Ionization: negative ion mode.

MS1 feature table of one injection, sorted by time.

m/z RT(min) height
564.079 7.86 5.1e0
125.930 7.86 1.1e1
129.935 7.86 7.1e0
832.516 7.86 2.0e0
125.875 7.87 2.1e1
103.919 7.87 1.7e1
229.016 7.87 5.1e0
127.955 7.87 2.0e0
134.986 7.88 1.0e1
135.889 7.89 3.6e0
235.924 7.90 4.1e0
628.306 7.90 3.0e0
206.971 7.91 1.7e1
160.839 7.91 1.3e1
531.266 7.91 6.1e0
117.927 7.92 2.2e1
173.865 7.93 1.4e1
163.865 7.93 9.1e0
1031.803 7.93 2.0e0
190.924 7.94 8.1e0
126.878 7.94 3.0e0
127.873 7.95 2.0e1
135.902 7.95 8.1e0
100.931 7.96 2.7e1
178.973 7.97 1.1e1
634.020 7.97 6.1e0
151.872 7.97 5.1e0
155.867 7.97 5.1e0
145.926 7.97 1.3e1
195.812 7.97 7.1e0
163.839 7.97 5.1e0
125.926 7.99 1.2e1
143.989 7.99 4.1e0
102.947 8.02 2.6e1
207.836 8.02 8.1e0
118.989 8.02 6.6e0
153.873 8.02 4.1e0
134.894 8.02 1.6e1
125.871 8.03 3.1e1
174.872 8.03 1.4e1
